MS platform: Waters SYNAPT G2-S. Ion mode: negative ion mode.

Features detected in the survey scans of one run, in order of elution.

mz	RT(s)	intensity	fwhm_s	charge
835.754	714	2.4e2	24	-
290.860	714	2.2e2	80	-
172.958	714	2.2e2	52	-
296.890	714	1.6e2	48	-
292.981	719	2.8e2	40	-
168.989	719	2.2e2	20	-
838.685	719	2.0e2	49	-
518.818	719	1.5e2	28	-
151.011	719	1.2e2	31	-
402.910	722	2.8e2	36	-
602.783	722	1.8e2	44	-
780.729	727	3.0e2	69	-
469.902	727	2.3e2	56	-
340.861	727	2.0e2	59	-
307.192	727	1.8e2	28	-
442.804	727	1.7e2	28	-
804.735	731	6.6e2	56	1
381.229	731	6.1e2	36	-
239.066	731	3.7e2	23	-
846.710	731	2.8e2	31	-
782.739	731	2.8e2	36	-
385.935	731	2.6e2	56	-
827.729	731	1.9e2	36	-
432.845	735	3.0e2	100	-
574.774	735	2.1e2	56	-
670.761	735	1.4e2	36	-
195.064	739	2.1e2	59	-
774.796	739	2.0e2	15	-
209.079	742	4.3e2	68	-
317.950	742	4.2e2	95	-
740.835	742	3.8e2	23	-
470.896	742	2.5e2	43	-
758.810	742	2.2e2	64	-
138.019	747	3.4e2	115	-
350.893	747	3.4e2	43	-
185.005	747	2.2e2	69	-
278.970	747	1.5e2	51	-
197.991	747	1.2e2	33	-
448.833	750	3.2e2	56	-
684.743	750	2.4e2	44	-
136.863	750	1.8e2	36	-
266.937	750	1.7e2	25	-
820.723	750	1.7e2	28	-
168.989	750	1.5e2	31	-
849.764	750	1.2e2	23	-
846.727	755	4.2e2	44	-
752.726	755	3.7e2	71	-
754.729	755	2.8e2	51	-
142.996	755	2.7e2	84	-
790.771	755	2.5e2	48	-
418.878	759	2.9e2	72	-
490.815	759	2.5e2	84	-
826.801	763	2.7e2	48	-
380.848	763	1.8e2	44	-
492.811	763	1.7e2	68	-
422.828	763	1.6e2	31	-
179.056	763	1.6e2	44	-
580.907	763	1.0e2	41	-
516.818	767	4.5e2	112	-
196.024	767	3.2e2	48	-
134.061	767	3.0e2	79	-
569.834	767	2.6e2	56	-
167.033	767	2.2e2	51	-
501.843	767	1.9e2	40	-
165.042	767	1.8e2	41	-
173.082	767	1.2e2	56	-
121.029	770	3.1e2	148	-
341.003	770	3.1e2	23	-
356.159	770	2.8e2	41	-
296.873	770	2.2e2	48	-
225.052	770	1.8e2	44	-
271.063	775	4.2e2	48	-
491.357	775	2.2e2	44	-
660.730	775	2.1e2	56	-
434.852	775	1.7e2	40	-
485.876	775	1.4e2	36	-
710.748	778	4.5e2	89	-
225.956	778	2.4e2	80	-
337.204	778	2.1e2	56	-
764.754	783	3.6e2	20	-
810.683	783	2.4e2	43	-
213.038	783	2.4e2	112	-
213.015	787	8.2e2	40	-
135.894	787	4.3e2	51	-
293.178	791	1.1e3	84	-
279.162	791	1.0e3	32	1
129.975	791	9.7e2	40	-
432.854	791	7.5e2	56	-
680.797	791	5.6e2	28	-
690.827	791	5.0e2	16	-
333.925	791	4.5e2	48	-
528.849	791	3.5e2	53	-
789.777	791	2.9e2	25	-
574.775	791	2.6e2	48	-
602.775	791	2.5e2	48	-
379.154	795	1.3e3	20	-
584.802	795	1.2e3	20	-
790.762	795	1.2e3	17	-
736.749	795	1.1e3	20	-
280.907	795	1.1e3	56	-
196.946	795	1.0e3	20	-
668.761	795	8.8e2	24	-
846.720	795	8.2e2	17	-
321.209	795	8.0e2	24	-
738.745	795	6.8e2	20	-
806.736	795	6.4e2	28	-
183.011	795	6.2e2	33	-
558.801	795	5.5e2	68	-
816.777	795	4.8e2	20	-
425.256	795	4.7e2	36	-
350.893	795	4.6e2	17	-
502.839	795	4.4e2	20	-
265.948	795	4.2e2	53	-
794.707	795	3.9e2	33	-
586.802	795	3.7e2	43	-
307.193	795	3.5e2	28	-
469.894	795	3.3e2	15	-
764.806	795	3.2e2	28	-
644.758	795	3.0e2	61	-
780.773	795	2.4e2	43	-
180.923	795	2.2e2	23	-
847.712	795	2.1e2	28	-
728.718	795	1.7e2	68	-
622.842	798	1.2e3	12	-
841.777	798	1.0e3	12	-
322.892	798	1.0e3	56	-
830.744	798	9.9e2	17	1
848.763	798	9.6e2	12	-
554.853	798	8.9e2	17	-
773.794	798	8.3e2	17	-
778.734	798	8.2e2	17	-
694.773	798	7.9e2	20	-
848.722	798	7.9e2	17	-
820.711	798	6.9e2	56	-
621.843	798	6.3e2	12	-
570.828	798	6.0e2	20	-
544.823	798	6.0e2	28	-
254.905	798	4.9e2	92	-
780.738	798	4.6e2	41	-
324.890	798	4.4e2	17	-
822.710	798	4.4e2	20	-
125.929	798	3.9e2	76	-
392.876	798	3.8e2	28	-
266.933	798	3.6e2	28	-
181.976	798	3.6e2	25	-
642.759	798	3.6e2	28	-
823.755	798	2.4e2	40	-
342.871	798	2.2e2	48	-
838.735	798	2.0e2	17	-
172.941	798	1.9e2	56	-
136.862	803	2.5e2	51	-
114.989	807	7.4e2	28	-
325.183	807	6.8e2	56	-
299.919	807	2.3e2	48	-
200.880	811	1.4e3	13	-
268.867	811	1.0e3	13	-
194.905	811	9.4e2	48	-
258.915	811	3.7e2	28	-
238.077	815	1.4e3	20	-
173.871	815	1.4e3	15	-
261.851	815	1.2e3	12	-
245.066	815	9.7e2	16	-
149.994	815	8.8e2	25	-
168.989	815	8.5e2	23	-
294.830	815	7.1e2	41	-
330.839	815	5.5e2	16	-
184.877	815	5.4e2	20	-
339.910	815	2.8e2	44	-
186.881	815	2.2e2	23	-
246.074	820	1.0e3	15	-
132.867	820	7.0e2	40	-
134.865	820	6.3e2	45	-
416.845	820	3.5e2	28	-
500.782	820	3.0e2	33	-
375.842	820	2.8e2	31	-
378.775	820	2.5e2	31	-
297.826	820	2.5e2	28	-
102.941	820	2.4e2	36	-
379.783	820	2.3e2	20	-
379.820	820	2.0e2	24	-
424.816	823	1.5e3	35	1
263.865	823	1.2e3	28	-
135.902	823	1.1e3	23	-
350.857	823	1.1e3	24	-
217.861	823	9.8e2	23	-
365.885	823	9.7e2	52	-
463.766	823	6.5e2	20	-
323.854	823	6.5e2	39	-
163.941	823	6.4e2	48	-
427.858	823	5.5e2	36	-
117.936	823	5.4e2	28	-
185.885	823	5.1e2	28	-
137.900	823	5.1e2	16	-
469.781	823	4.7e2	15	-
342.825	823	4.5e2	23	-
550.796	823	3.7e2	43	-
443.830	823	3.5e2	48	-
459.828	823	3.5e2	23	-
340.833	823	3.4e2	51	-
260.863	823	3.4e2	28	-
394.890	823	3.1e2	23	-
574.756	823	2.9e2	47	-
599.738	823	2.7e2	28	-
478.769	823	2.6e2	35	-
410.814	823	2.3e2	23	-
576.755	823	2.1e2	43	-
634.754	823	1.9e2	39	-
488.827	826	1.2e3	33	-
143.935	826	1.1e3	36	-
225.897	826	9.4e2	20	-
233.930	826	8.9e2	31	-
291.883	826	8.7e2	36	-
206.973	826	8.7e2	28	-
149.908	826	8.3e2	48	-
167.918	826	7.6e2	33	-
395.780	826	6.9e2	20	-
278.852	826	6.7e2	28	-
556.815	826	5.0e2	23	-
146.931	826	4.7e2	44	-
354.835	826	3.9e2	31	-
359.870	826	3.7e2	48	-
531.754	826	3.7e2	23	-
247.893	826	3.5e2	31	-
433.872	826	3.3e2	23	-
339.827	826	3.3e2	28	-
187.880	826	3.1e2	35	-
148.901	826	3.0e2	23	-
346.841	826	2.8e2	31	-
388.801	826	2.7e2	20	-
422.819	826	2.4e2	35	-
428.794	826	2.3e2	56	-
162.983	826	1.3e2	28	-
240.905	831	8.4e2	39	-
418.845	831	5.7e2	28	-
161.926	831	5.5e2	48	-
241.901	831	4.7e2	31	-
211.908	831	4.5e2	39	-
285.908	831	4.1e2	23	-
407.816	831	4.0e2	28	-
452.811	831	3.6e2	28	-
605.757	831	2.8e2	31	-
624.799	831	2.7e2	20	-
507.872	831	2.5e2	28	-
346.800	831	2.5e2	15	-
631.712	831	2.0e2	20	-
456.788	831	1.9e2	36	-
243.880	835	9.2e2	56	1
371.900	835	8.4e2	56	-
492.804	835	5.7e2	39	1
191.936	835	4.0e2	28	-
264.872	835	2.6e2	28	-
197.893	835	1.8e2	55	-
312.838	835	1.8e2	24	-
241.884	839	5.6e2	56	-
465.847	839	5.3e2	36	-
245.858	839	3.0e2	28	-
149.928	839	2.6e2	31	-
134.988	839	1.8e2	23	-
686.769	839	1.6e2	41	-
501.858	839	1.3e2	60	-
475.836	843	5.4e2	56	-
391.842	843	3.9e2	43	-
273.890	843	3.0e2	72	-
273.863	843	1.7e2	60	-
611.781	843	1.6e2	41	-
455.861	843	1.5e2	39	-
197.903	847	2.5e2	28	-
197.911	847	2.4e2	31	-
377.859	847	1.9e2	20	-
511.852	847	1.8e2	47	-
491.801	847	1.5e2	39	-
582.773	847	1.4e2	47	-
410.810	847	1.1e2	32	-
601.824	851	2.0e2	32	-
527.814	851	1.8e2	23	-
291.864	851	1.1e2	31	-
307.890	854	2.9e2	36	-
384.933	859	3.1e2	41	-
459.835	859	2.9e2	31	-
371.840	859	2.0e2	47	-
309.869	862	3.9e2	28	-
180.921	862	1.0e2	35	-
264.876	867	1.0e2	39	-
180.911	870	3.4e2	28	-
